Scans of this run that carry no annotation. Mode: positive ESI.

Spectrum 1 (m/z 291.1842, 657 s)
Mz:111.0442 | h:3 / Mz:135.1156 | h:4 / Mz:145.1007 | h:4 / Mz:149.1007 | h:4 / Mz:154.0436 | h:3 / Mz:155.0888 | h:4 / Mz:165.1143 | h:3 / Mz:173.1261 | h:3 / Mz:184.1316 | h:3 / Mz:210.1246 | h:5 / Mz:217.1198 | h:6 / Mz:217.1563 | h:6 / Mz:219.1409 | h:7 / Mz:220.1554 | h:8 / Mz:233.1523 | h:26 / Mz:233.1884 | h:6 / Mz:247.2108 | h:5 / Mz:249.1831 | h:100 / Mz:250.1870 | h:16 / Mz:251.1928 | h:4 / Mz:276.1234 | h:3 / Mz:289.1251 | h:8

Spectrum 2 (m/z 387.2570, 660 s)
Mz:95.1178 | h:28 / Mz:107.0826 | h:19 / Mz:121.0976 | h:30 / Mz:133.0968 | h:33 / Mz:153.0551 | h:26 / Mz:155.9536 | h:23 / Mz:159.0175 | h:26 / Mz:163.1443 | h:24 / Mz:165.1208 | h:20 / Mz:169.1654 | h:18 / Mz:173.1284 | h:39 / Mz:175.1454 | h:24 / Mz:189.1644 | h:33 / Mz:193.0820 | h:19 / Mz:198.1117 | h:17 / Mz:205.1559 | h:23 / Mz:205.1979 | h:17 / Mz:209.1536 | h:34 / Mz:223.0449 | h:19 / Mz:225.0389 | h:75 / Mz:261.1530 | h:19 / Mz:333.2744 | h:100

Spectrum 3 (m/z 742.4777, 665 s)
Mz:137.1302 | h:7 / Mz:140.0695 | h:6 / Mz:159.0468 | h:7 / Mz:173.1432 | h:6 / Mz:178.0943 | h:6 / Mz:219.2058 | h:9 / Mz:235.1665 | h:7 / Mz:237.2254 | h:7 / Mz:245.0794 | h:5 / Mz:288.1192 | h:7 / Mz:291.2308 | h:82 / Mz:292.2342 | h:21 / Mz:294.2163 | h:6 / Mz:311.2615 | h:6 / Mz:347.2597 | h:36 / Mz:348.2577 | h:6 / Mz:365.2608 | h:10 / Mz:479.2430 | h:7 / Mz:601.2287 | h:7 / Mz:601.4797 | h:100 / Mz:602.4880 | h:69 / Mz:716.4002 | h:6

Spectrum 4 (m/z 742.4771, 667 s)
Mz:107.0868 | h:5 / Mz:165.1287 | h:6 / Mz:219.2055 | h:6 / Mz:237.2176 | h:7 / Mz:291.2320 | h:66 / Mz:292.2324 | h:12 / Mz:305.1361 | h:5 / Mz:311.2505 | h:11 / Mz:312.2653 | h:5 / Mz:316.0922 | h:5 / Mz:329.2531 | h:8 / Mz:347.2553 | h:43 / Mz:348.2575 | h:8 / Mz:381.1824 | h:5 / Mz:392.3151 | h:8 / Mz:419.1854 | h:7 / Mz:565.4581 | h:5 / Mz:601.4808 | h:100 / Mz:602.4868 | h:54 / Mz:603.4908 | h:14 / Mz:739.3534 | h:5 / Mz:740.3340 | h:8

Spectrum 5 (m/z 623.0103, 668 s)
Mz:125.9900 | h:9 / Mz:247.9357 | h:5 / Mz:287.9446 | h:4 / Mz:289.9427 | h:7 / Mz:290.9229 | h:5 / Mz:291.9362 | h:4 / Mz:331.9517 | h:10 / Mz:333.9487 | h:7 / Mz:336.9487 | h:4 / Mz:351.9599 | h:8 / Mz:391.9731 | h:4 / Mz:393.9706 | h:22 / Mz:413.9744 | h:15 / Mz:415.9702 | h:15 / Mz:416.9512 | h:5 / Mz:455.9896 | h:15 / Mz:475.9944 | h:23 / Mz:477.9897 | h:40 / Mz:478.9889 | h:4 / Mz:540.0051 | h:100 / Mz:541.0092 | h:13 / Mz:558.0144 | h:33

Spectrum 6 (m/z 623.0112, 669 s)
Mz:289.9441 | h:9 / Mz:290.9257 | h:5 / Mz:309.9543 | h:9 / Mz:329.9570 | h:8 / Mz:331.9503 | h:15 / Mz:351.9564 | h:6 / Mz:353.9542 | h:7 / Mz:371.9648 | h:6 / Mz:393.9675 | h:24 / Mz:411.9844 | h:6 / Mz:413.9765 | h:18 / Mz:415.9725 | h:16 / Mz:416.9577 | h:6 / Mz:455.9871 | h:20 / Mz:457.9784 | h:6 / Mz:475.9912 | h:14 / Mz:477.9882 | h:43 / Mz:478.9905 | h:9 / Mz:540.0058 | h:100 / Mz:541.0077 | h:10 / Mz:558.0170 | h:29 / Mz:559.0270 | h:5

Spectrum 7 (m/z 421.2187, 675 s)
Mz:105.0565 | h:6 / Mz:121.0258 | h:5 / Mz:139.0742 | h:5 / Mz:149.0217 | h:100 / Mz:150.0240 | h:9 / Mz:166.0849 | h:5 / Mz:167.0342 | h:10 / Mz:171.0187 | h:7 / Mz:197.0246 | h:5 / Mz:198.0846 | h:5 / Mz:203.1132 | h:6 / Mz:253.1546 | h:7 / Mz:265.1198 | h:5 / Mz:283.0590 | h:5 / Mz:291.1631 | h:7 / Mz:294.0648 | h:5 / Mz:300.1864 | h:5 / Mz:321.1363 | h:9 / Mz:365.1464 | h:5 / Mz:381.2917 | h:8 / Mz:382.2866 | h:13 / Mz:419.1800 | h:5

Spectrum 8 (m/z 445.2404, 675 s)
Mz:123.0745 | h:11 / Mz:146.0927 | h:11 / Mz:167.1007 | h:18 / Mz:173.0884 | h:14 / Mz:174.0101 | h:18 / Mz:185.1784 | h:12 / Mz:189.0177 | h:41 / Mz:223.0988 | h:11 / Mz:239.0956 | h:11 / Mz:240.1976 | h:12 / Mz:260.2137 | h:13 / Mz:299.1574 | h:15 / Mz:301.1404 | h:48 / Mz:302.8513 | h:15 / Mz:317.1333 | h:14 / Mz:333.1286 | h:100 / Mz:334.1337 | h:12 / Mz:345.1895 | h:12 / Mz:360.0587 | h:14 / Mz:365.2024 | h:12 / Mz:388.2152 | h:12 / Mz:443.2335 | h:15

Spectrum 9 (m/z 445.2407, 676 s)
Mz:95.0497 | h:15 / Mz:109.1011 | h:26 / Mz:123.0793 | h:26 / Mz:137.0608 | h:17 / Mz:152.0687 | h:16 / Mz:174.1302 | h:37 / Mz:176.1318 | h:13 / Mz:179.1128 | h:18 / Mz:181.1362 | h:16 / Mz:185.1140 | h:83 / Mz:189.0155 | h:49 / Mz:203.0954 | h:14 / Mz:227.1907 | h:16 / Mz:236.1288 | h:19 / Mz:272.9914 | h:15 / Mz:298.1668 | h:13 / Mz:301.1387 | h:24 / Mz:302.1461 | h:17 / Mz:306.3042 | h:16 / Mz:333.1318 | h:100 / Mz:334.1243 | h:14 / Mz:382.2931 | h:13

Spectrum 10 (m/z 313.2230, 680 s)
Mz:95.0400 | h:49 / Mz:111.0764 | h:85 / Mz:123.1191 | h:72 / Mz:132.0817 | h:50 / Mz:135.1185 | h:56 / Mz:148.0898 | h:57 / Mz:149.1361 | h:49 / Mz:158.1056 | h:52 / Mz:161.0967 | h:64 / Mz:168.1349 | h:49 / Mz:183.1264 | h:53 / Mz:185.0418 | h:100 / Mz:197.1288 | h:61 / Mz:203.1803 | h:53 / Mz:220.1028 | h:56 / Mz:226.1770 | h:56 / Mz:227.1389 | h:63 / Mz:229.1192 | h:58 / Mz:230.1156 | h:80 / Mz:269.1100 | h:60 / Mz:269.2056 | h:56 / Mz:270.1357 | h:77

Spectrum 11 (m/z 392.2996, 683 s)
Mz:95.0907 | h:21 / Mz:128.0320 | h:17 / Mz:161.0959 | h:30 / Mz:174.0370 | h:14 / Mz:174.9863 | h:14 / Mz:177.1258 | h:17 / Mz:195.0546 | h:14 / Mz:219.0666 | h:18 / Mz:225.0414 | h:19 / Mz:229.9954 | h:14 / Mz:250.1770 | h:91 / Mz:255.1270 | h:16 / Mz:264.1959 | h:68 / Mz:265.1981 | h:18 / Mz:278.2289 | h:15 / Mz:301.0494 | h:21 / Mz:319.2428 | h:16 / Mz:337.1594 | h:15 / Mz:347.3131 | h:16 / Mz:375.2969 | h:20 / Mz:376.3031 | h:15 / Mz:390.2981 | h:100

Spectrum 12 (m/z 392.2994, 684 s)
Mz:99.0709 | h:26 / Mz:112.0780 | h:19 / Mz:130.0645 | h:16 / Mz:165.0489 | h:17 / Mz:168.1045 | h:20 / Mz:173.1181 | h:15 / Mz:199.0638 | h:19 / Mz:226.0446 | h:16 / Mz:236.1604 | h:100 / Mz:237.1582 | h:17 / Mz:248.1565 | h:15 / Mz:250.1743 | h:86 / Mz:258.1946 | h:17 / Mz:264.1960 | h:67 / Mz:294.1727 | h:22 / Mz:308.1318 | h:17 / Mz:311.1048 | h:19 / Mz:318.2351 | h:16 / Mz:333.2355 | h:20 / Mz:348.2179 | h:15 / Mz:349.0563 | h:19 / Mz:390.2975 | h:98

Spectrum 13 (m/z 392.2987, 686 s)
Mz:111.0831 | h:21 / Mz:124.0748 | h:16 / Mz:137.1415 | h:19 / Mz:139.0819 | h:14 / Mz:149.0212 | h:18 / Mz:150.0282 | h:16 / Mz:166.1554 | h:17 / Mz:173.0920 | h:14 / Mz:184.1700 | h:21 / Mz:193.0871 | h:23 / Mz:211.1132 | h:14 / Mz:211.1621 | h:14 / Mz:213.1069 | h:15 / Mz:229.1515 | h:22 / Mz:236.1638 | h:100 / Mz:237.1650 | h:25 / Mz:250.1746 | h:53 / Mz:276.1182 | h:14 / Mz:319.2205 | h:26 / Mz:351.0597 | h:14 / Mz:389.3573 | h:14 / Mz:390.2956 | h:81

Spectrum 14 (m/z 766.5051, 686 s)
Mz:133.0851 | h:54 / Mz:147.0793 | h:12 / Mz:149.0936 | h:14 / Mz:164.0081 | h:11 / Mz:165.0923 | h:11 / Mz:177.1122 | h:27 / Mz:209.1147 | h:8 / Mz:221.1420 | h:7 / Mz:247.2032 | h:48 / Mz:248.2074 | h:15 / Mz:265.1594 | h:8 / Mz:273.2252 | h:7 / Mz:291.2311 | h:100 / Mz:292.2334 | h:15 / Mz:392.3100 | h:39 / Mz:393.3220 | h:11 / Mz:394.3274 | h:21 / Mz:437.1992 | h:7 / Mz:623.3669 | h:9 / Mz:749.5046 | h:33 / Mz:750.5060 | h:10 / Mz:764.4709 | h:7

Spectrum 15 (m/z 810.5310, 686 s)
Mz:133.0854 | h:38 / Mz:147.0749 | h:11 / Mz:149.0954 | h:22 / Mz:161.1009 | h:15 / Mz:175.0937 | h:10 / Mz:177.1089 | h:22 / Mz:221.1458 | h:18 / Mz:247.2056 | h:47 / Mz:248.2023 | h:13 / Mz:273.2183 | h:16 / Mz:277.2187 | h:12 / Mz:279.1654 | h:18 / Mz:283.1772 | h:12 / Mz:291.2304 | h:100 / Mz:292.2343 | h:25 / Mz:318.2522 | h:10 / Mz:392.3151 | h:28 / Mz:394.3344 | h:15 / Mz:395.3329 | h:10 / Mz:527.2332 | h:12 / Mz:553.9911 | h:9 / Mz:793.5231 | h:28

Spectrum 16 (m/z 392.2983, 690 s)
Mz:111.0486 | h:21 / Mz:123.0634 | h:20 / Mz:140.9598 | h:19 / Mz:151.0504 | h:18 / Mz:195.1687 | h:18 / Mz:223.0628 | h:26 / Mz:227.2018 | h:38 / Mz:237.1578 | h:18 / Mz:245.1357 | h:18 / Mz:247.1346 | h:18 / Mz:249.2383 | h:19 / Mz:250.1826 | h:19 / Mz:256.1732 | h:20 / Mz:262.1222 | h:19 / Mz:290.2235 | h:17 / Mz:299.2403 | h:21 / Mz:325.0983 | h:17 / Mz:355.1874 | h:17 / Mz:375.3063 | h:19 / Mz:389.2388 | h:17 / Mz:390.2606 | h:40 / Mz:390.2967 | h:100

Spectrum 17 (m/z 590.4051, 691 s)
Mz:121.0641 | h:27 / Mz:133.0871 | h:24 / Mz:134.0894 | h:9 / Mz:147.0777 | h:15 / Mz:165.0895 | h:32 / Mz:177.1094 | h:18 / Mz:181.0891 | h:9 / Mz:207.1412 | h:9 / Mz:209.1160 | h:12 / Mz:221.1426 | h:8 / Mz:247.2059 | h:100 / Mz:248.2095 | h:11 / Mz:273.2183 | h:9 / Mz:291.2326 | h:81 / Mz:292.2358 | h:26 / Mz:310.3083 | h:22 / Mz:317.2443 | h:9 / Mz:335.2562 | h:13 / Mz:447.2617 | h:12 / Mz:573.4037 | h:30 / Mz:587.5422 | h:70 / Mz:588.5510 | h:34

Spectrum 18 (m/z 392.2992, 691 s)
Mz:97.0669 | h:8 / Mz:99.0778 | h:13 / Mz:113.1028 | h:8 / Mz:122.0285 | h:13 / Mz:123.0784 | h:10 / Mz:158.1326 | h:9 / Mz:179.0710 | h:10 / Mz:193.1961 | h:8 / Mz:211.0959 | h:12 / Mz:223.0661 | h:15 / Mz:226.0425 | h:17 / Mz:231.1452 | h:9 / Mz:236.1653 | h:9 / Mz:250.1707 | h:21 / Mz:280.1821 | h:11 / Mz:292.1594 | h:10 / Mz:304.2599 | h:9 / Mz:319.2193 | h:11 / Mz:320.1889 | h:9 / Mz:322.2117 | h:11 / Mz:390.2988 | h:100 / Mz:390.4004 | h:11

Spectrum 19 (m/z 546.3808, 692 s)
Mz:121.0660 | h:32 / Mz:133.0851 | h:16 / Mz:135.0788 | h:10 / Mz:147.0798 | h:18 / Mz:149.0972 | h:7 / Mz:163.1128 | h:19 / Mz:165.0899 | h:35 / Mz:177.1227 | h:8 / Mz:207.1046 | h:6 / Mz:207.1415 | h:10 / Mz:209.1158 | h:18 / Mz:219.1681 | h:8 / Mz:247.2073 | h:100 / Mz:248.2154 | h:12 / Mz:273.2239 | h:7 / Mz:289.2542 | h:7 / Mz:291.2310 | h:67 / Mz:292.2281 | h:9 / Mz:315.1755 | h:7 / Mz:359.2030 | h:7 / Mz:403.2358 | h:16 / Mz:529.3744 | h:17

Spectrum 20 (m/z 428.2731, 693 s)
Mz:111.1173 | h:2 / Mz:123.0439 | h:2 / Mz:149.0237 | h:2 / Mz:156.1415 | h:2 / Mz:173.1677 | h:3 / Mz:179.0672 | h:2 / Mz:184.1077 | h:2 / Mz:229.1892 | h:2 / Mz:236.1581 | h:6 / Mz:250.1775 | h:10 / Mz:264.1968 | h:12 / Mz:294.1021 | h:2 / Mz:298.1621 | h:2 / Mz:347.3279 | h:2 / Mz:374.2974 | h:5 / Mz:382.2300 | h:3 / Mz:390.2992 | h:3 / Mz:391.2176 | h:3 / Mz:391.2895 | h:3 / Mz:392.3145 | h:100 / Mz:393.3160 | h:23 / Mz:426.2720 | h:5

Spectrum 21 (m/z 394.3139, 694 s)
Mz:105.0665 | h:6 / Mz:121.0661 | h:6 / Mz:149.1336 | h:5 / Mz:191.0641 | h:6 / Mz:195.1724 | h:6 / Mz:227.1567 | h:6 / Mz:237.1361 | h:7 / Mz:237.1582 | h:7 / Mz:238.1179 | h:7 / Mz:255.0918 | h:5 / Mz:260.0831 | h:6 / Mz:317.2496 | h:6 / Mz:319.1757 | h:5 / Mz:323.2057 | h:6 / Mz:333.2773 | h:6 / Mz:335.1418 | h:10 / Mz:336.2290 | h:6 / Mz:347.1652 | h:6 / Mz:358.1741 | h:6 / Mz:359.1983 | h:6 / Mz:375.3299 | h:5 / Mz:392.3114 | h:100

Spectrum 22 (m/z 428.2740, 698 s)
Mz:137.1343 | h:3 / Mz:149.0235 | h:6 / Mz:150.0277 | h:3 / Mz:181.0866 | h:3 / Mz:195.0995 | h:3 / Mz:236.1599 | h:12 / Mz:250.1754 | h:14 / Mz:262.2295 | h:4 / Mz:264.1294 | h:3 / Mz:264.1970 | h:6 / Mz:278.2107 | h:4 / Mz:280.1882 | h:4 / Mz:298.1715 | h:9 / Mz:298.2083 | h:3 / Mz:308.1216 | h:4 / Mz:374.2984 | h:5 / Mz:382.2368 | h:7 / Mz:385.2741 | h:4 / Mz:390.2994 | h:6 / Mz:392.3121 | h:100 / Mz:393.3122 | h:19 / Mz:394.3258 | h:4

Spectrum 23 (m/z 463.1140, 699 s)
Mz:167.0535 | h:8 / Mz:207.0315 | h:12 / Mz:209.0097 | h:5 / Mz:223.0640 | h:41 / Mz:224.0597 | h:11 / Mz:225.0426 | h:82 / Mz:226.0421 | h:17 / Mz:227.0247 | h:24 / Mz:247.0118 | h:4 / Mz:265.0190 | h:4 / Mz:266.9932 | h:4 / Mz:268.9758 | h:6 / Mz:281.0488 | h:18 / Mz:283.0356 | h:8 / Mz:285.0129 | h:9 / Mz:299.0614 | h:100 / Mz:300.0618 | h:24 / Mz:301.0591 | h:25 / Mz:303.0188 | h:8 / Mz:355.0676 | h:4 / Mz:461.3246 | h:5 / Mz:461.3535 | h:4

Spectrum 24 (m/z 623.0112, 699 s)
Mz:269.9387 | h:5 / Mz:309.9492 | h:5 / Mz:319.2230 | h:5 / Mz:321.2398 | h:18 / Mz:325.2127 | h:12 / Mz:331.9540 | h:14 / Mz:351.9595 | h:8 / Mz:373.9636 | h:7 / Mz:391.9756 | h:5 / Mz:393.9694 | h:18 / Mz:395.9706 | h:6 / Mz:413.9768 | h:16 / Mz:415.9718 | h:16 / Mz:455.9874 | h:22 / Mz:475.9918 | h:19 / Mz:477.9899 | h:40 / Mz:478.9850 | h:6 / Mz:494.0005 | h:6 / Mz:540.0068 | h:100 / Mz:541.0137 | h:11 / Mz:558.0145 | h:43 / Mz:559.0114 | h:6

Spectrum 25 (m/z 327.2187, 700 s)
Mz:111.1195 | h:4 / Mz:121.0717 | h:4 / Mz:152.0556 | h:4 / Mz:161.1297 | h:4 / Mz:173.1318 | h:3 / Mz:179.1068 | h:3 / Mz:186.0913 | h:3 / Mz:187.0737 | h:3 / Mz:187.1095 | h:5 / Mz:189.1276 | h:3 / Mz:193.1316 | h:3 / Mz:200.0977 | h:6 / Mz:209.0500 | h:3 / Mz:233.1157 | h:3 / Mz:266.1426 | h:3 / Mz:278.2186 | h:3 / Mz:281.1446 | h:3 / Mz:285.0091 | h:4 / Mz:310.3444 | h:4 / Mz:325.1309 | h:4 / Mz:325.1637 | h:6 / Mz:325.2134 | h:100

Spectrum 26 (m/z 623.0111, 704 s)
Mz:247.9344 | h:5 / Mz:269.9366 | h:5 / Mz:289.9432 | h:7 / Mz:290.9261 | h:5 / Mz:331.9509 | h:8 / Mz:349.9715 | h:6 / Mz:351.9611 | h:6 / Mz:353.9577 | h:6 / Mz:393.9704 | h:24 / Mz:411.9842 | h:5 / Mz:413.9789 | h:19 / Mz:415.9706 | h:10 / Mz:455.9881 | h:16 / Mz:457.9864 | h:6 / Mz:475.9935 | h:24 / Mz:477.9891 | h:40 / Mz:478.9797 | h:6 / Mz:540.0059 | h:100 / Mz:541.0046 | h:6 / Mz:558.0172 | h:30 / Mz:559.0274 | h:10 / Mz:620.4458 | h:6

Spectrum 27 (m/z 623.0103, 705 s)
Mz:267.9406 | h:5 / Mz:269.9381 | h:10 / Mz:287.9414 | h:6 / Mz:289.9416 | h:17 / Mz:309.9521 | h:6 / Mz:311.9492 | h:7 / Mz:331.9512 | h:11 / Mz:352.9416 | h:6 / Mz:353.9541 | h:7 / Mz:371.9741 | h:6 / Mz:393.9708 | h:24 / Mz:395.9731 | h:5 / Mz:413.9811 | h:13 / Mz:415.9728 | h:8 / Mz:455.9853 | h:26 / Mz:457.9781 | h:7 / Mz:475.9959 | h:29 / Mz:477.9907 | h:40 / Mz:540.0067 | h:100 / Mz:541.0046 | h:15 / Mz:558.0164 | h:34 / Mz:620.4479 | h:6

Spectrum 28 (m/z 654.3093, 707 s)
Mz:147.1160 | h:3 / Mz:239.0455 | h:3 / Mz:295.1057 | h:3 / Mz:337.0229 | h:8 / Mz:393.0844 | h:18 / Mz:394.0916 | h:2 / Mz:469.1160 | h:4 / Mz:525.1786 | h:25 / Mz:526.1804 | h:7 / Mz:581.2421 | h:100 / Mz:582.2441 | h:29 / Mz:583.2499 | h:4 / Mz:637.3058 | h:67 / Mz:638.3076 | h:20 / Mz:639.3156 | h:6

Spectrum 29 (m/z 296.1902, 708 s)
Mz:130.0649 | h:53 / Mz:131.0688 | h:14 / Mz:137.0729 | h:11 / Mz:143.0735 | h:25 / Mz:155.0712 | h:17 / Mz:156.0803 | h:19 / Mz:167.0754 | h:14 / Mz:168.0799 | h:83 / Mz:170.0988 | h:12 / Mz:182.0959 | h:26 / Mz:183.0669 | h:15 / Mz:184.0791 | h:12 / Mz:185.0757 | h:16 / Mz:195.0973 | h:15 / Mz:196.0766 | h:55 / Mz:197.0844 | h:24 / Mz:198.0947 | h:16 / Mz:221.1681 | h:14 / Mz:249.1582 | h:42 / Mz:268.2053 | h:100 / Mz:269.2074 | h:17 / Mz:294.2149 | h:16

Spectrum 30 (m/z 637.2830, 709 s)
Mz:147.1161 | h:11 / Mz:189.1628 | h:2 / Mz:227.0453 | h:3 / Mz:239.0453 | h:7 / Mz:240.0488 | h:2 / Mz:295.1096 | h:4 / Mz:323.1248 | h:2 / Mz:337.0223 | h:42 / Mz:338.0280 | h:4 / Mz:355.0310 | h:4 / Mz:393.0847 | h:49 / Mz:394.0870 | h:7 / Mz:469.1165 | h:9 / Mz:525.1807 | h:42 / Mz:526.1863 | h:12 / Mz:527.1854 | h:4 / Mz:581.2413 | h:100 / Mz:582.2446 | h:28 / Mz:583.2496 | h:7 / Mz:635.4980 | h:9

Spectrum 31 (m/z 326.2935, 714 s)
Mz:95.0876 | h:23 / Mz:105.0703 | h:20 / Mz:107.0852 | h:20 / Mz:109.1038 | h:40 / Mz:111.1147 | h:22 / Mz:140.0471 | h:20 / Mz:149.1312 | h:23 / Mz:153.1661 | h:20 / Mz:166.1607 | h:20 / Mz:174.1048 | h:23 / Mz:183.1762 | h:31 / Mz:185.0732 | h:71 / Mz:186.0446 | h:24 / Mz:193.1296 | h:22 / Mz:195.0562 | h:25 / Mz:213.0641 | h:44 / Mz:233.1885 | h:21 / Mz:247.1767 | h:27 / Mz:278.7094 | h:23 / Mz:280.1430 | h:100 / Mz:281.2843 | h:28 / Mz:310.3124 | h:23

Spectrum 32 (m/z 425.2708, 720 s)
Mz:105.0714 | h:14 / Mz:149.0255 | h:15 / Mz:163.1492 | h:9 / Mz:165.0170 | h:12 / Mz:171.0122 | h:32 / Mz:173.1460 | h:10 / Mz:203.1750 | h:10 / Mz:223.0939 | h:12 / Mz:281.1734 | h:10 / Mz:287.1704 | h:15 / Mz:298.1629 | h:27 / Mz:315.1165 | h:25 / Mz:364.2401 | h:10 / Mz:369.2784 | h:10 / Mz:378.2227 | h:13 / Mz:381.2450 | h:16 / Mz:382.2333 | h:23 / Mz:382.2696 | h:11 / Mz:406.2838 | h:9 / Mz:409.2743 | h:14 / Mz:423.1315 | h:13 / Mz:423.2683 | h:100

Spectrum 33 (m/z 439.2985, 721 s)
Mz:107.0882 | h:8 / Mz:108.0404 | h:11 / Mz:123.1171 | h:6 / Mz:133.0894 | h:6 / Mz:136.0826 | h:10 / Mz:164.0995 | h:8 / Mz:178.1141 | h:7 / Mz:192.1370 | h:26 / Mz:236.1633 | h:16 / Mz:250.1772 | h:34 / Mz:251.1879 | h:8 / Mz:280.1855 | h:25 / Mz:312.1846 | h:8 / Mz:322.0951 | h:9 / Mz:376.3158 | h:100 / Mz:377.3216 | h:31 / Mz:381.1913 | h:9 / Mz:403.2707 | h:9 / Mz:437.2003 | h:7 / Mz:437.2800 | h:6 / Mz:437.3154 | h:10 / Mz:439.2926 | h:7

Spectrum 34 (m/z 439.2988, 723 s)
Mz:104.1247 | h:5 / Mz:121.0844 | h:4 / Mz:122.0577 | h:5 / Mz:136.0691 | h:5 / Mz:164.1018 | h:7 / Mz:165.1100 | h:5 / Mz:166.0834 | h:5 / Mz:176.0536 | h:4 / Mz:177.1081 | h:5 / Mz:178.1206 | h:12 / Mz:192.1355 | h:7 / Mz:195.0982 | h:6 / Mz:205.0827 | h:4 / Mz:236.1623 | h:13 / Mz:250.1793 | h:7 / Mz:280.1875 | h:29 / Mz:294.1982 | h:7 / Mz:312.1818 | h:8 / Mz:363.2485 | h:5 / Mz:376.3156 | h:100 / Mz:377.3166 | h:14 / Mz:403.2642 | h:5

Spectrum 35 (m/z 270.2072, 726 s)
Mz:98.0470 | h:4 / Mz:123.0814 | h:4 / Mz:126.0903 | h:6 / Mz:140.1068 | h:20 / Mz:150.0825 | h:3 / Mz:151.1120 | h:3 / Mz:156.1781 | h:4 / Mz:163.1152 | h:5 / Mz:167.0704 | h:7 / Mz:167.1166 | h:12 / Mz:168.1013 | h:48 / Mz:169.0872 | h:6 / Mz:207.1470 | h:16 / Mz:208.1525 | h:7 / Mz:212.1289 | h:8 / Mz:214.1657 | h:5 / Mz:224.1289 | h:9 / Mz:225.1590 | h:100 / Mz:226.1423 | h:29 / Mz:226.2508 | h:3 / Mz:227.1675 | h:3 / Mz:251.2415 | h:4

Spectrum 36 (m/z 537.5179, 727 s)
Mz:133.0476 | h:2 / Mz:255.2439 | h:2 / Mz:281.2942 | h:16 / Mz:282.2788 | h:100 / Mz:283.2806 | h:18 / Mz:284.2798 | h:3 / Mz:299.3054 | h:14 / Mz:300.3092 | h:5 / Mz:461.2751 | h:2

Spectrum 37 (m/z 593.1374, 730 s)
Mz:131.0385 | h:13 / Mz:149.0453 | h:14 / Mz:167.0545 | h:38 / Mz:239.0907 | h:33 / Mz:240.0956 | h:27 / Mz:266.9974 | h:25 / Mz:268.9896 | h:16 / Mz:285.0070 | h:91 / Mz:299.0623 | h:71 / Mz:300.0594 | h:22 / Mz:301.0611 | h:16 / Mz:303.0222 | h:15 / Mz:304.0170 | h:13 / Mz:309.3248 | h:19 / Mz:310.3102 | h:100 / Mz:311.3108 | h:18 / Mz:327.3419 | h:27 / Mz:355.0665 | h:67 / Mz:356.0616 | h:21 / Mz:357.0705 | h:13 / Mz:418.9926 | h:23 / Mz:591.4709 | h:14

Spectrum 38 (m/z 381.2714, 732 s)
Mz:97.1004 | h:15 / Mz:112.0761 | h:25 / Mz:126.0910 | h:28 / Mz:158.1369 | h:13 / Mz:180.1012 | h:30 / Mz:206.1152 | h:21 / Mz:207.0985 | h:13 / Mz:211.1412 | h:22 / Mz:225.1602 | h:38 / Mz:234.1125 | h:45 / Mz:236.1234 | h:13 / Mz:263.1721 | h:18 / Mz:279.1687 | h:40 / Mz:291.1674 | h:96 / Mz:292.1727 | h:29 / Mz:322.2153 | h:12 / Mz:325.1643 | h:14 / Mz:336.2267 | h:100 / Mz:336.3228 | h:23 / Mz:337.3279 | h:12 / Mz:343.2118 | h:17 / Mz:379.1571 | h:20

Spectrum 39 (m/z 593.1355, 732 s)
Mz:167.0545 | h:25 / Mz:239.0940 | h:35 / Mz:240.1035 | h:22 / Mz:266.9988 | h:20 / Mz:268.9761 | h:14 / Mz:285.0084 | h:65 / Mz:286.0078 | h:12 / Mz:299.0632 | h:70 / Mz:301.0587 | h:15 / Mz:305.2492 | h:12 / Mz:309.3221 | h:33 / Mz:310.3094 | h:100 / Mz:311.3141 | h:42 / Mz:327.3351 | h:30 / Mz:328.3461 | h:12 / Mz:355.0664 | h:69 / Mz:356.0717 | h:24 / Mz:357.0724 | h:18 / Mz:400.9901 | h:12 / Mz:402.9709 | h:12 / Mz:418.9947 | h:31 / Mz:591.4615 | h:12

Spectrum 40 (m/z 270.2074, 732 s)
Mz:98.0613 | h:11 / Mz:109.1008 | h:4 / Mz:126.0908 | h:4 / Mz:139.1282 | h:4 / Mz:140.1078 | h:23 / Mz:155.1177 | h:5 / Mz:167.1176 | h:27 / Mz:168.1022 | h:61 / Mz:169.0840 | h:4 / Mz:170.0830 | h:5 / Mz:177.1012 | h:4 / Mz:181.1413 | h:4 / Mz:197.1197 | h:4 / Mz:207.1496 | h:21 / Mz:210.1008 | h:4 / Mz:217.1668 | h:3 / Mz:224.1270 | h:7 / Mz:225.1576 | h:100 / Mz:226.1600 | h:32 / Mz:227.1395 | h:8 / Mz:228.1219 | h:4 / Mz:230.1421 | h:4

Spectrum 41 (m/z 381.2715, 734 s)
Mz:112.0736 | h:13 / Mz:126.0870 | h:23 / Mz:137.1292 | h:9 / Mz:178.0814 | h:12 / Mz:180.1005 | h:43 / Mz:181.1083 | h:12 / Mz:193.0807 | h:9 / Mz:234.1100 | h:59 / Mz:235.1210 | h:16 / Mz:236.1239 | h:9 / Mz:263.1759 | h:12 / Mz:267.0626 | h:9 / Mz:279.1720 | h:18 / Mz:291.1698 | h:83 / Mz:292.1687 | h:11 / Mz:308.1904 | h:9 / Mz:322.2281 | h:13 / Mz:336.2293 | h:100 / Mz:336.3249 | h:31 / Mz:337.2334 | h:19 / Mz:364.3141 | h:30 / Mz:379.2769 | h:10

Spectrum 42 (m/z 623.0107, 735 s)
Mz:254.9241 | h:5 / Mz:289.9430 | h:9 / Mz:290.9362 | h:8 / Mz:291.9388 | h:6 / Mz:331.9478 | h:12 / Mz:351.9628 | h:10 / Mz:352.9388 | h:5 / Mz:353.9500 | h:11 / Mz:373.9640 | h:7 / Mz:393.9710 | h:24 / Mz:411.9799 | h:6 / Mz:413.9760 | h:25 / Mz:415.9708 | h:10 / Mz:455.9907 | h:20 / Mz:457.9848 | h:9 / Mz:475.9917 | h:30 / Mz:476.9995 | h:6 / Mz:477.9855 | h:37 / Mz:540.0065 | h:100 / Mz:541.0046 | h:20 / Mz:558.0165 | h:39 / Mz:559.0247 | h:6

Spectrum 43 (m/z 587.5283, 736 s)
Mz:115.0763 | h:40 / Mz:133.0846 | h:80 / Mz:173.1482 | h:34 / Mz:181.0844 | h:45 / Mz:193.0825 | h:100 / Mz:209.0818 | h:62 / Mz:265.1729 | h:40 / Mz:283.1051 | h:40 / Mz:288.1403 | h:38 / Mz:297.1276 | h:39 / Mz:307.0891 | h:36 / Mz:312.1491 | h:36 / Mz:318.2186 | h:34 / Mz:319.1487 | h:50 / Mz:327.2110 | h:33 / Mz:371.2170 | h:44 / Mz:374.2988 | h:52 / Mz:445.2715 | h:36 / Mz:469.2973 | h:50 / Mz:500.3109 | h:36 / Mz:501.4622 | h:37 / Mz:585.3953 | h:61

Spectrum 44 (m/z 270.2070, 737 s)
Mz:98.0609 | h:8 / Mz:109.1004 | h:4 / Mz:126.0937 | h:5 / Mz:138.0571 | h:4 / Mz:140.1043 | h:19 / Mz:147.0712 | h:4 / Mz:149.0896 | h:5 / Mz:167.0966 | h:4 / Mz:167.1189 | h:20 / Mz:168.1022 | h:57 / Mz:169.1028 | h:6 / Mz:179.1114 | h:4 / Mz:201.1753 | h:4 / Mz:207.1504 | h:17 / Mz:208.1514 | h:8 / Mz:224.1310 | h:3 / Mz:225.1574 | h:100 / Mz:226.1456 | h:14 / Mz:226.1601 | h:15 / Mz:227.1646 | h:4 / Mz:230.1386 | h:3 / Mz:245.1509 | h:4

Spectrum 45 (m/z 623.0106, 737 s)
Mz:270.9885 | h:5 / Mz:287.9456 | h:5 / Mz:289.9410 | h:12 / Mz:291.9402 | h:5 / Mz:329.9556 | h:6 / Mz:331.9543 | h:15 / Mz:333.9463 | h:8 / Mz:349.9715 | h:7 / Mz:351.9634 | h:10 / Mz:353.9529 | h:5 / Mz:393.9690 | h:16 / Mz:413.9738 | h:18 / Mz:415.9695 | h:15 / Mz:455.9867 | h:24 / Mz:475.9939 | h:27 / Mz:476.9966 | h:5 / Mz:477.9881 | h:27 / Mz:478.9733 | h:6 / Mz:540.0060 | h:100 / Mz:541.0104 | h:12 / Mz:558.0139 | h:22 / Mz:621.4077 | h:5

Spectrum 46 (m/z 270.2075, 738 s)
Mz:108.0776 | h:3 / Mz:109.1061 | h:4 / Mz:110.0975 | h:5 / Mz:123.1051 | h:4 / Mz:126.0910 | h:8 / Mz:139.1185 | h:3 / Mz:140.1058 | h:19 / Mz:159.0670 | h:3 / Mz:167.1191 | h:24 / Mz:168.1008 | h:42 / Mz:169.0856 | h:8 / Mz:179.1210 | h:7 / Mz:205.1553 | h:3 / Mz:207.1469 | h:20 / Mz:212.1248 | h:4 / Mz:224.1319 | h:9 / Mz:225.1593 | h:100 / Mz:226.1411 | h:20 / Mz:226.2580 | h:3 / Mz:229.1887 | h:4 / Mz:268.2926 | h:5 / Mz:270.2113 | h:9

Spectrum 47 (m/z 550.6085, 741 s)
Mz:107.0844 | h:16 / Mz:136.0842 | h:20 / Mz:140.0583 | h:15 / Mz:193.0125 | h:22 / Mz:198.1457 | h:23 / Mz:211.0935 | h:13 / Mz:225.1070 | h:35 / Mz:229.0466 | h:19 / Mz:282.2805 | h:41 / Mz:296.2595 | h:19 / Mz:298.3441 | h:100 / Mz:299.0605 | h:24 / Mz:303.0197 | h:16 / Mz:305.1411 | h:29 / Mz:305.2035 | h:13 / Mz:355.0679 | h:24 / Mz:373.0782 | h:18 / Mz:376.3152 | h:46 / Mz:377.3208 | h:20 / Mz:431.2663 | h:15 / Mz:459.1991 | h:16 / Mz:494.2938 | h:16

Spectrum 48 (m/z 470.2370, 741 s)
Mz:110.0613 | h:6 / Mz:117.0833 | h:5 / Mz:123.0454 | h:5 / Mz:123.0784 | h:5 / Mz:135.0006 | h:5 / Mz:150.1378 | h:6 / Mz:162.1352 | h:5 / Mz:169.1666 | h:4 / Mz:177.1673 | h:5 / Mz:182.1196 | h:4 / Mz:189.1304 | h:4 / Mz:226.1767 | h:5 / Mz:237.1037 | h:5 / Mz:289.2483 | h:4 / Mz:309.1194 | h:5 / Mz:348.1447 | h:4 / Mz:355.2430 | h:5 / Mz:375.3057 | h:4 / Mz:376.3195 | h:100 / Mz:377.3268 | h:13 / Mz:412.2897 | h:6 / Mz:468.2940 | h:4

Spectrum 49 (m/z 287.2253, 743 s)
Mz:107.0931 | h:18 / Mz:109.1026 | h:27 / Mz:121.1006 | h:39 / Mz:125.0964 | h:18 / Mz:135.1171 | h:23 / Mz:161.1010 | h:67 / Mz:163.1086 | h:23 / Mz:165.1277 | h:100 / Mz:167.1210 | h:18 / Mz:169.0829 | h:27 / Mz:169.1042 | h:23 / Mz:171.1171 | h:20 / Mz:176.1167 | h:24 / Mz:179.1455 | h:36 / Mz:185.1332 | h:23 / Mz:204.1559 | h:18 / Mz:207.1511 | h:28 / Mz:213.1655 | h:20 / Mz:217.1574 | h:41 / Mz:225.1564 | h:37 / Mz:226.1440 | h:23 / Mz:269.2278 | h:34

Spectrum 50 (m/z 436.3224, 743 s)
Mz:101.0715 | h:39 / Mz:124.1211 | h:63 / Mz:137.0678 | h:46 / Mz:137.0947 | h:65 / Mz:177.0821 | h:40 / Mz:186.1884 | h:43 / Mz:193.0881 | h:62 / Mz:203.0257 | h:37 / Mz:206.0784 | h:46 / Mz:209.0825 | h:58 / Mz:222.1488 | h:50 / Mz:223.0548 | h:41 / Mz:247.1108 | h:42 / Mz:262.0745 | h:37 / Mz:266.1759 | h:40 / Mz:290.2535 | h:45 / Mz:309.1671 | h:40 / Mz:321.2406 | h:40 / Mz:362.3042 | h:100 / Mz:390.1765 | h:78 / Mz:391.1811 | h:52 / Mz:434.2476 | h:69

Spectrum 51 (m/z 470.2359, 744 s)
Mz:105.0345 | h:6 / Mz:142.9486 | h:5 / Mz:149.1344 | h:5 / Mz:228.2393 | h:7 / Mz:274.1115 | h:6 / Mz:312.1830 | h:7 / Mz:314.2548 | h:6 / Mz:321.2229 | h:7 / Mz:327.2636 | h:6 / Mz:328.2321 | h:6 / Mz:333.2781 | h:6 / Mz:355.1414 | h:6 / Mz:376.3187 | h:100 / Mz:377.3222 | h:21 / Mz:399.2198 | h:5 / Mz:403.2647 | h:8 / Mz:408.2725 | h:6 / Mz:410.2621 | h:7 / Mz:423.2922 | h:5 / Mz:442.1732 | h:5 / Mz:467.3951 | h:6 / Mz:468.4641 | h:7

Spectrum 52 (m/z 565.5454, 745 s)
Mz:115.0729 | h:3 / Mz:149.1006 | h:3 / Mz:177.1623 | h:4 / Mz:179.1241 | h:3 / Mz:183.0507 | h:5 / Mz:221.1075 | h:4 / Mz:223.0906 | h:4 / Mz:233.0173 | h:4 / Mz:281.2896 | h:13 / Mz:282.2789 | h:96 / Mz:283.2809 | h:12 / Mz:299.3064 | h:19 / Mz:300.3003 | h:5 / Mz:307.1414 | h:4 / Mz:309.3238 | h:16 / Mz:310.3087 | h:100 / Mz:311.3113 | h:15 / Mz:327.3391 | h:28 / Mz:328.3366 | h:5 / Mz:449.2795 | h:3 / Mz:563.3698 | h:8 / Mz:563.4309 | h:6

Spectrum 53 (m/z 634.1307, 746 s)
Mz:167.0526 | h:18 / Mz:223.0645 | h:26 / Mz:224.0638 | h:33 / Mz:225.0560 | h:44 / Mz:227.0370 | h:22 / Mz:285.0086 | h:37 / Mz:286.0076 | h:23 / Mz:287.0080 | h:35 / Mz:288.0084 | h:26 / Mz:289.0045 | h:26 / Mz:299.0712 | h:16 / Mz:300.0625 | h:31 / Mz:301.0585 | h:56 / Mz:302.0590 | h:28 / Mz:305.0159 | h:15 / Mz:355.0666 | h:43 / Mz:356.0688 | h:53 / Mz:357.0690 | h:100 / Mz:358.0661 | h:91 / Mz:359.0690 | h:58 / Mz:362.0320 | h:35 / Mz:374.0945 | h:16

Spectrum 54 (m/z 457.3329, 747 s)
Mz:109.0938 | h:57 / Mz:132.9858 | h:50 / Mz:135.1195 | h:39 / Mz:139.1124 | h:39 / Mz:163.8552 | h:50 / Mz:165.1655 | h:36 / Mz:179.0678 | h:74 / Mz:181.0833 | h:98 / Mz:183.0658 | h:49 / Mz:193.0807 | h:36 / Mz:219.1439 | h:34 / Mz:237.1125 | h:100 / Mz:247.1742 | h:35 / Mz:252.1906 | h:41 / Mz:255.1287 | h:41 / Mz:267.1167 | h:42 / Mz:308.1134 | h:38 / Mz:321.1768 | h:40 / Mz:337.3279 | h:38 / Mz:383.2467 | h:41 / Mz:402.2677 | h:32 / Mz:412.3261 | h:37

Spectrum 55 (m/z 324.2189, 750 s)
Mz:123.0771 | h:24 / Mz:130.0630 | h:25 / Mz:147.0887 | h:20 / Mz:163.1468 | h:26 / Mz:168.0854 | h:32 / Mz:178.0766 | h:19 / Mz:183.0623 | h:34 / Mz:184.0773 | h:64 / Mz:191.1282 | h:23 / Mz:196.0751 | h:87 / Mz:198.0869 | h:22 / Mz:207.1006 | h:16 / Mz:217.1189 | h:24 / Mz:222.1105 | h:16 / Mz:233.1912 | h:16 / Mz:235.1233 | h:16 / Mz:244.0909 | h:21 / Mz:277.1559 | h:19 / Mz:280.1533 | h:21 / Mz:296.2341 | h:100 / Mz:307.1110 | h:16 / Mz:322.2350 | h:20

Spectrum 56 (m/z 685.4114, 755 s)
Mz:119.0868 | h:47 / Mz:139.1383 | h:43 / Mz:164.1132 | h:42 / Mz:181.0781 | h:53 / Mz:184.0331 | h:40 / Mz:207.1312 | h:36 / Mz:211.1278 | h:53 / Mz:223.0651 | h:100 / Mz:227.0211 | h:66 / Mz:249.0661 | h:40 / Mz:285.1761 | h:36 / Mz:327.1368 | h:46 / Mz:495.2642 | h:44 / Mz:497.2789 | h:37 / Mz:529.3226 | h:43 / Mz:532.2761 | h:39 / Mz:537.3007 | h:37 / Mz:552.3323 | h:42 / Mz:559.5098 | h:71 / Mz:609.3958 | h:42 / Mz:665.4648 | h:93 / Mz:683.2682 | h:36

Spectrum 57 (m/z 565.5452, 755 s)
Mz:122.0734 | h:5 / Mz:131.0118 | h:4 / Mz:152.1541 | h:4 / Mz:177.0470 | h:4 / Mz:183.1122 | h:3 / Mz:215.0901 | h:6 / Mz:221.1131 | h:4 / Mz:237.1074 | h:3 / Mz:264.0921 | h:3 / Mz:281.2953 | h:16 / Mz:282.2800 | h:76 / Mz:283.2776 | h:14 / Mz:299.3049 | h:17 / Mz:306.1654 | h:3 / Mz:309.3255 | h:19 / Mz:310.3082 | h:100 / Mz:311.3130 | h:26 / Mz:324.2917 | h:4 / Mz:327.3346 | h:14 / Mz:328.3462 | h:4 / Mz:436.2566 | h:3 / Mz:521.2302 | h:4

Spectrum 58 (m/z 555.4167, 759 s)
Mz:123.0422 | h:5 / Mz:136.0614 | h:100 / Mz:148.0619 | h:10 / Mz:204.1224 | h:17 / Mz:223.0594 | h:10 / Mz:223.1813 | h:5 / Mz:225.0394 | h:17 / Mz:267.1210 | h:5 / Mz:287.0087 | h:8 / Mz:299.0638 | h:10 / Mz:300.0567 | h:5 / Mz:335.2978 | h:14 / Mz:336.3008 | h:6 / Mz:345.2084 | h:5 / Mz:352.3324 | h:7 / Mz:355.0706 | h:10 / Mz:356.0769 | h:5 / Mz:427.2767 | h:5 / Mz:470.3398 | h:8 / Mz:487.3727 | h:51 / Mz:488.3752 | h:19 / Mz:552.6273 | h:5

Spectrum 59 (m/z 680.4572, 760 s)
Mz:118.0880 | h:4 / Mz:251.0497 | h:4 / Mz:383.1433 | h:4 / Mz:439.2004 | h:19 / Mz:440.2145 | h:8 / Mz:441.2140 | h:5 / Mz:495.2007 | h:6 / Mz:495.2653 | h:85 / Mz:496.2660 | h:28 / Mz:497.2671 | h:4 / Mz:551.3260 | h:100 / Mz:552.3338 | h:34 / Mz:553.3364 | h:9 / Mz:607.3895 | h:72 / Mz:608.3990 | h:25 / Mz:609.3877 | h:6 / Mz:609.4240 | h:5 / Mz:663.4516 | h:26 / Mz:664.4603 | h:16 / Mz:665.4540 | h:4 / Mz:677.4199 | h:5 / Mz:677.4884 | h:5

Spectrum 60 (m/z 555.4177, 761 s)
Mz:95.0872 | h:6 / Mz:124.1062 | h:3 / Mz:133.1029 | h:4 / Mz:136.0615 | h:100 / Mz:137.0629 | h:7 / Mz:148.0623 | h:6 / Mz:181.1420 | h:4 / Mz:191.1727 | h:4 / Mz:204.1240 | h:17 / Mz:205.1245 | h:5 / Mz:223.0700 | h:3 / Mz:237.1077 | h:3 / Mz:299.0522 | h:4 / Mz:300.0562 | h:5 / Mz:303.0290 | h:5 / Mz:335.2958 | h:7 / Mz:344.2058 | h:4 / Mz:352.3292 | h:5 / Mz:355.0631 | h:4 / Mz:470.3423 | h:5 / Mz:487.3784 | h:43 / Mz:488.3787 | h:13

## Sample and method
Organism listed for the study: Colostethus panamansis
Instrument: maXis
Medium: R2A broth
Extract: ethyl acetate
Setting: ventral skin
Title: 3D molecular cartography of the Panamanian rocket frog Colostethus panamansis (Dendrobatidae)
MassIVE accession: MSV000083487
